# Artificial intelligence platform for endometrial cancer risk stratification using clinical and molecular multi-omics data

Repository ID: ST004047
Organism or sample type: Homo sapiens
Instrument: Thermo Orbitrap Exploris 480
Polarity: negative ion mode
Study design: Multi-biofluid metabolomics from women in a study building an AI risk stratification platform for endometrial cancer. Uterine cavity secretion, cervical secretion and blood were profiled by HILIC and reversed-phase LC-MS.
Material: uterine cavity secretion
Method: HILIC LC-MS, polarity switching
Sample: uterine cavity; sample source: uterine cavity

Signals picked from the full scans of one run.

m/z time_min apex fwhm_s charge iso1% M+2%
637.079 6.74 4.1e5 5 - - -
817.960 6.74 3.6e5 6 - - -
961.047 6.75 4.1e6 11 - - -
567.006 6.75 4.1e6 12 1 18 11
649.009 6.75 3.5e6 11 - - -
731.011 6.75 2.7e6 10 - - -
672.970 6.75 2.3e6 15 - - -
1043.049 6.75 2.3e6 11 1 40 -
537.016 6.75 2.1e6 15 - - -
836.976 6.75 1.8e6 17 1 29 -
274.976 6.75 1.3e6 11 - - -
1000.981 6.75 9.2e5 13 - - -
555.076 6.75 6.2e5 10 - - -
636.042 6.75 5.9e5 13 - - -
291.007 6.76 2.5e6 17 - - -
754.973 6.76 2.1e6 17 1 37 -
987.013 6.76 1.1e6 11 - - -
758.966 6.76 1.0e6 5 - - -
717.964 6.76 8.4e5 15 - - -
724.983 6.76 8.3e5 10 - - -
738.956 6.76 6.3e5 11 - - -
413.053 6.76 6.0e5 8 - - -
156.028 6.76 5.0e5 17 - - -
935.455 6.76 4.0e5 4 - - -
444.984 6.76 3.5e5 5 - - -
885.964 6.77 3.4e6 14 - - -
303.070 6.77 3.0e6 13 - - -
455.013 6.77 2.6e6 16 - - -
619.019 6.77 1.5e6 11 - - -
305.000 6.77 1.3e6 18 - - -
320.997 6.77 1.3e6 14 - - -
813.014 6.77 1.1e6 10 - - -
387.051 6.77 1.1e6 14 - - -
739.501 6.77 1.1e6 13 - - -
939.952 6.77 8.0e5 12 - - -
975.954 6.77 7.6e5 9 - - -
1024.941 6.77 7.2e5 8 - - -
373.010 6.78 3.6e6 18 - - -
564.027 6.78 2.2e6 6 - - -
1125.052 6.78 1.6e6 8 - - -
646.030 6.78 1.4e6 6 - - -
833.990 6.78 1.3e6 10 - - -
728.032 6.78 1.1e6 5 - - -
141.028 6.78 1.0e6 7 - - -
895.015 6.78 9.3e5 6 - - -
893.950 6.78 8.2e5 13 - - -
650.012 6.78 7.7e5 14 - - -
1106.947 6.78 5.1e5 8 - - -
494.995 6.78 3.6e5 5 - - -
400.021 6.79 3.5e6 6 1 13 -
482.024 6.79 2.9e6 6 - - -
575.996 6.79 2.7e6 18 1 32 -
356.979 6.79 2.1e6 11 - - -
751.990 6.79 1.7e6 7 - - -
154.012 6.79 1.5e6 5 - - -
1149.013 6.79 1.4e6 13 - - -
915.994 6.79 1.2e6 8 - - -
799.968 6.79 1.1e6 15 - - -
669.988 6.79 1.0e6 5 - - -
840.970 6.79 8.3e5 12 - - -
101.024 6.79 7.9e5 14 - - -
852.948 6.79 7.7e5 15 - - -
554.040 6.79 7.3e5 7 - - -
739.042 6.79 6.6e5 7 - - -
214.033 6.79 5.3e5 4 - - -
520.985 6.79 5.1e5 6 - - -
362.982 6.79 5.0e5 5 - - -
1010.974 6.79 4.9e5 12 - - -
860.943 6.79 4.7e5 3 - - -
76.256 6.79 3.6e5 11 - - -
673.027 6.80 1.0e6 14 - - -
174.088 6.80 8.1e5 7 - - -
587.988 6.80 5.7e5 3 - - -
996.988 6.82 1.0e6 13 2 77 -
112.052 6.82 6.3e5 11 - - -
951.430 6.82 6.1e5 7 - - -
113.024 6.82 5.4e5 15 - - -
1067.011 6.83 4.1e6 13 1 33 -
798.044 6.83 3.2e6 13 1 35 -
803.961 6.83 3.2e6 12 - - -
70.338 6.83 2.6e6 15 - - -
967.967 6.83 2.3e6 11 - - -
792.482 6.83 2.2e6 12 - - -
955.988 6.83 1.9e6 9 2 65 -
590.967 6.83 1.4e6 21 - - -
1102.953 6.83 1.3e6 9 2 71 -
82.112 6.83 1.3e6 16 - - -
962.049 6.83 1.3e6 9 - - -
968.468 6.83 1.2e6 11 - - -
73.000 6.83 1.1e6 13 - - -
804.463 6.83 1.1e6 14 - - -
944.005 6.83 1.0e6 11 - - -
1143.956 6.83 9.7e5 13 - - -
701.021 6.83 9.5e5 13 - - -
862.505 6.83 9.4e5 7 - - -
1155.935 6.83 9.3e5 17 - - -
428.022 6.83 9.1e5 13 - - -
1062.453 6.83 8.3e5 11 - - -
1009.471 6.83 8.3e5 13 - - -
1079.998 6.83 8.1e5 5 - - -
881.971 6.83 7.4e5 11 - - -
1091.474 6.83 6.8e5 5 - - -
816.444 6.83 6.2e5 12 - - -
88.561 6.83 5.4e5 10 - - -
668.977 6.84 3.3e6 17 - - -
914.986 6.84 2.3e6 13 2 63 -
1172.975 6.84 2.1e6 14 1 33 -
833.484 6.84 1.9e6 15 - - -
1049.970 6.84 1.8e6 8 - - -
979.948 6.84 1.8e6 13 2 63 -
79.449 6.84 1.5e6 12 - - -
669.478 6.84 1.2e6 16 - - -
1131.974 6.84 1.1e6 3 - - -
657.498 6.84 1.1e6 11 - - -
758.966 6.84 9.5e5 9 2 52 -
97.029 6.84 7.7e5 12 - - -
472.037 6.84 7.4e5 15 - - -
100.335 6.84 7.1e5 14 - - -
1150.016 6.84 6.5e5 9 - - -
117.019 6.84 6.4e5 11 - - -
85.029 6.84 5.9e5 12 - - -
96.757 6.84 4.9e5 15 - - -
502.100 6.84 4.8e5 8 - - -
102.020 6.84 4.8e5 59 - - -
762.960 6.85 4.0e6 16 1 21 -
221.067 6.85 2.3e6 16 - - -
263.012 6.85 2.0e6 13 - - -
614.985 6.85 2.0e6 20 - - -
886.466 6.85 1.4e6 15 2 71 -
131.083 6.85 1.2e6 8 - - -
1196.937 6.85 1.1e6 14 - - -
729.975 6.85 1.0e6 9 - - -
73.029 6.85 9.9e5 50 - - -
417.037 6.85 9.6e5 11 - - -
821.503 6.85 9.1e5 13 - - -
770.978 6.85 8.0e5 11 - - -
592.028 6.85 7.3e5 17 - - -
338.095 6.85 6.4e5 6 - - -
806.987 6.85 6.2e5 13 - - -
741.956 6.85 6.1e5 15 - - -
942.940 6.85 5.5e5 10 - - -
70.449 6.85 4.9e5 15 - - -
306.015 6.85 4.5e5 9 - - -
243.083 6.85 4.4e5 7 - - -
778.992 6.86 3.5e6 15 1 68 -
696.989 6.86 3.0e6 17 - - -
751.481 6.86 2.2e6 15 - - -
862.002 6.86 1.8e6 11 - - -
256.091 6.86 1.4e6 7 - - -
1037.991 6.86 1.3e6 9 - - -
942.997 6.86 1.0e6 18 - - -
586.973 6.86 9.5e5 11 - - -
628.477 6.86 8.5e5 11 - - -
1050.471 6.86 8.4e5 5 - - -
243.048 6.86 7.9e5 17 - - -
420.097 6.86 7.1e5 5 - - -
934.953 6.86 5.5e5 13 - - -
712.963 6.86 4.8e5 7 - - -
873.984 6.87 3.8e6 12 1 27 -
697.997 6.87 3.2e6 13 2 42 -
273.038 6.87 1.9e6 5 - - -
927.468 6.87 1.7e6 11 - - -
386.993 6.87 1.5e6 17 - - -
1114.933 6.87 1.4e6 12 - - -
1091.975 6.87 1.3e6 11 - - -
305.005 6.87 1.2e6 14 - - -
780.502 6.87 1.0e6 15 2 61 -
91.223 6.87 9.2e5 15 - - -
1074.436 6.87 7.3e5 4 - - -
563.011 6.87 5.7e5 6 - - -
398.119 6.87 5.2e5 7 - - -
155.032 6.87 4.9e5 19 - - -
143.035 6.87 3.8e5 6 - - -
87.009 6.88 2.7e6 13 - - -
141.026 6.88 2.0e6 20 - - -
938.947 6.88 1.8e6 15 - - -
710.480 6.88 1.8e6 11 - - -
1020.949 6.88 1.8e6 15 - - -
1032.931 6.88 1.7e6 15 1 37 -
874.486 6.88 1.6e6 7 2 66 -
966.958 6.88 1.0e6 11 - - -
1021.452 6.88 8.2e5 13 - - -
642.980 6.88 6.6e5 11 - - -
676.962 6.88 4.5e5 4 - - -
845.465 6.89 1.5e6 15 2 64 -
411.990 6.89 1.4e6 19 - - -
316.116 6.89 1.3e6 7 - - -
815.943 6.89 1.3e6 11 - - -
688.973 6.89 1.1e6 14 - - -
898.447 6.89 8.5e5 16 - - -
141.030 6.89 7.6e5 5 - - -
647.971 6.89 7.0e5 20 - - -
1126.915 6.89 5.2e5 7 - - -
185.043 6.89 3.7e5 8 - - -
615.994 6.90 1.6e6 15 - - -
763.462 6.90 1.2e6 6 - - -
141.029 6.90 9.2e5 17 - - -
1044.911 6.90 5.8e5 8 - - -
722.461 6.90 5.5e5 7 - - -
987.936 6.90 5.2e5 7 - - -
524.995 6.90 4.7e5 8 - - -
968.969 6.90 4.6e5 8 - - -
182.043 6.90 3.9e5 3 - - -
102.997 6.90 2.6e5 4 - - -
860.994 6.91 2.4e6 18 - - -
627.975 6.91 1.8e6 17 - - -
493.994 6.91 1.5e6 15 - - -
75.009 6.91 1.3e6 6 - - -
733.939 6.91 6.6e5 7 - - -
82.004 6.91 6.4e5 13 - - -
700.954 6.91 5.8e5 5 - - -
141.060 6.91 4.0e5 16 - - -
905.931 6.91 3.4e5 7 - - -
591.024 6.93 3.6e6 18 - - -
680.957 6.93 1.9e6 12 - - -
721.959 6.93 1.5e6 17 - - -
950.927 6.93 1.3e6 11 - - -
1061.951 6.93 1.2e6 15 - - -
125.024 6.93 8.6e5 12 - - -
346.019 6.93 6.9e5 20 - - -
598.954 6.93 6.6e5 11 - - -
460.058 6.93 6.0e5 7 - - -
616.496 6.93 5.2e5 6 - - -
1167.917 6.93 5.2e5 6 - - -
876.939 6.93 4.6e5 4 - - -
412.991 6.93 4.6e5 4 - - -
970.925 6.93 4.4e5 5 - - -
127.997 6.93 4.3e5 9 - - -
917.942 6.93 4.1e5 5 - - -
1130.968 6.93 4.1e5 8 - - -
1011.923 6.93 3.8e5 4 - - -
897.945 6.94 2.1e6 16 1 25 -
856.944 6.94 1.5e6 17 - - -
1048.962 6.94 9.1e5 17 - - -
1073.931 6.94 8.5e5 16 - - -
868.924 6.94 7.5e5 11 - - -
1033.433 6.94 7.3e5 4 - - -
857.445 6.94 7.1e5 11 - - -
378.055 6.94 6.5e5 7 - - -
542.060 6.94 6.4e5 5 - - -
1179.893 6.94 5.7e5 4 - - -
951.429 6.94 5.6e5 5 2 89 -
1138.894 6.94 5.2e5 6 - - -
241.081 6.94 5.2e5 9 - - -
140.977 6.94 3.8e5 7 - - -
1056.893 6.94 3.7e5 7 - - -
181.009 6.95 3.5e6 38 - - -
296.051 6.95 1.4e6 7 - - -
173.093 6.95 9.9e5 7 - - -
329.988 6.95 6.6e5 18 - - -
255.096 6.95 5.3e5 7 - - -
673.974 6.95 3.0e5 9 - - -
532.982 6.96 8.7e5 19 - - -
774.940 6.96 8.6e5 6 - - -
341.109 6.96 7.5e5 9 - - -
835.939 6.96 4.3e5 7 - - -
116.972 6.97 1.2e6 3 - - -
991.929 6.97 1.0e6 11 2 61 -
782.957 6.97 7.7e5 9 - - -
909.926 6.97 7.3e5 11 - - -
362.982 6.97 6.9e5 5 - - -
884.956 6.97 6.2e5 16 - - -
401.130 6.97 6.0e5 3 - - -
823.959 6.97 5.8e5 14 - - -
879.893 6.97 4.7e5 5 - - -
827.922 6.97 4.5e5 4 - - -
444.984 6.98 6.5e5 5 - - -
560.977 6.98 3.7e5 7 - - -
775.442 6.98 3.6e5 5 - - -
410.970 6.98 3.2e5 3 - - -
335.034 6.99 4.0e5 10 - - -
134.047 7.00 1.3e6 5 - - -
645.959 7.00 4.3e5 5 - - -
751.923 7.00 3.6e5 5 - - -
650.952 7.01 5.9e5 5 - - -
732.955 7.01 4.7e5 5 - - -
798.926 7.01 3.8e5 6 - - -
814.958 7.01 3.3e5 5 - - -
809.964 7.01 3.2e5 4 - - -
508.964 7.01 3.2e5 17 - - -
727.961 7.01 3.2e5 5 - - -
639.955 7.01 3.0e5 11 - - -
227.201 7.01 2.8e5 3 - - -
927.911 7.01 2.6e5 3 - - -
610.960 7.02 3.8e6 5 1 15 7
98.956 7.02 9.8e5 5 - - -
568.950 7.02 6.1e5 5 - - -
686.960 7.02 5.5e5 4 - - -
780.944 7.02 4.8e5 4 - - -
716.924 7.02 4.2e5 4 - - -
821.948 7.02 3.5e5 6 - - -
313.053 7.02 3.5e5 13 - - -
792.927 7.02 3.5e5 3 - - -
692.964 7.04 2.2e6 5 1 18 -
78.959 7.04 1.6e6 3 - - -
774.969 7.04 1.4e6 5 1 26 -
178.963 7.04 8.8e5 5 - - -
424.879 7.04 7.1e5 4 - - -
506.882 7.04 6.6e5 5 - - -
322.941 7.04 5.9e5 5 - - -
238.891 7.04 5.6e5 3 - - -
404.943 7.04 4.6e5 5 - - -
768.964 7.04 3.8e5 3 - - -
739.942 7.04 3.5e5 5 - - -
624.985 7.04 3.2e5 14 - - -
380.925 7.04 3.0e5 5 - - -
986.892 7.04 2.7e5 3 - - -
708.938 7.04 2.7e5 4 - - -
118.942 7.05 1.9e6 5 - - -
260.873 7.05 1.2e6 5 - - -
342.876 7.05 7.3e5 5 - - -
588.886 7.05 5.9e5 5 - - -
240.937 7.05 5.6e5 5 - - -
298.922 7.05 4.8e5 5 - - -
962.930 7.05 4.4e5 3 - - -
856.969 7.05 4.4e5 5 - - -
880.929 7.05 4.3e5 3 - - -
216.909 7.05 3.9e5 4 - - -
833.926 7.05 3.7e5 7 - - -
790.944 7.05 3.5e5 7 - - -
544.931 7.05 3.4e5 5 - - -
752.891 7.05 3.3e5 3 - - -
486.947 7.06 6.7e5 5 - - -
121.029 7.06 4.0e5 114 - - -
116.929 7.07 2.4e6 3 - - -
78.959 7.08 1.5e6 3 - - -
378.976 7.08 7.8e5 15 - - -
178.984 7.08 4.9e5 6 - - -
368.976 7.08 4.5e5 36 - - -
359.045 7.08 3.8e5 6 - - -
441.048 7.08 3.2e5 3 - - -
412.220 7.08 2.8e5 6 - - -
225.049 7.08 2.7e5 5 - - -
196.994 7.09 1.6e6 7 - - -
325.114 7.09 7.8e5 7 - - -
255.060 7.09 7.2e5 9 - - -
282.038 7.09 4.6e5 5 - - -
814.043 7.09 3.3e5 5 - - -
203.067 7.09 3.0e5 5 - - -
606.074 7.10 2.2e6 5 - - -
154.947 7.10 2.1e6 8 - - -
628.056 7.10 1.9e6 5 1 24 -
232.925 7.10 1.2e6 7 - - -
650.038 7.10 1.0e6 5 1 22 -
215.067 7.10 8.4e5 8 - - -
732.041 7.10 5.4e5 5 1 27 -
173.957 7.10 5.2e5 7 - - -
233.078 7.10 4.0e5 7 - - -
256.961 7.10 4.0e5 5 - - -
174.955 7.10 3.7e5 8 - - -
111.020 7.10 3.6e5 46 - - -
150.042 7.10 3.5e5 13 - - -
221.031 7.10 3.1e5 4 - - -
710.059 7.10 3.1e5 5 - - -
856.944 7.10 3.1e5 6 - - -
134.047 7.11 2.6e6 11 1 7 -
607.086 7.11 1.0e6 5 1 22 -
277.042 7.11 9.6e5 9 - - -
302.534 7.11 3.3e5 5 - - -
296.973 7.12 1.7e6 13 - - -
110.985 7.12 1.3e6 8 - - -
192.988 7.12 8.3e5 14 - - -
135.030 7.12 7.3e5 90 - - -
80.917 7.12 7.3e5 43 - - -
563.123 7.12 6.9e5 7 1 19 -
460.979 7.12 5.6e5 12 - - -
585.105 7.12 4.9e5 7 - - -
542.983 7.12 4.8e5 13 - - -
118.051 7.12 3.4e5 12 - - -
165.040 7.12 3.3e5 84 - - -
112.015 7.12 3.0e5 5 - - -
248.973 7.12 2.9e5 109 - - -
632.951 7.12 2.8e5 7 - - -
78.919 7.13 7.0e5 47 - - -
115.921 7.13 3.6e5 18 - - -
93.046 7.13 3.3e5 17 - - -
377.085 7.13 3.2e5 9 - - -
733.940 7.13 3.1e5 7 - - -
85.004 7.13 2.7e5 15 - - -
882.867 7.13 2.7e5 6 2 148 -
292.049 7.15 2.9e5 5 - - -
182.032 7.16 8.8e5 49 - - -
117.929 7.16 4.2e5 46 - - -
281.058 7.16 3.2e5 7 - - -
139.026 7.16 3.1e5 43 - - -
368.037 7.16 2.6e5 9 - - -
100.934 7.17 3.1e5 17 - - -
215.033 7.18 3.2e6 3 - - -
124.007 7.18 2.8e6 3 - - -
362.982 7.18 2.0e6 3 - - -
118.970 7.18 1.8e6 3 - - -
130.087 7.18 1.7e6 3 - - -
116.072 7.18 1.6e6 5 - - -
187.007 7.18 1.6e6 3 - - -
280.978 7.18 1.4e6 3 - - -
172.991 7.18 1.1e6 3 - - -
74.025 7.18 9.7e5 27 - - -
444.985 7.18 9.2e5 3 - - -
217.030 7.18 8.9e5 3 - - -
119.976 7.18 7.6e5 3 - - -
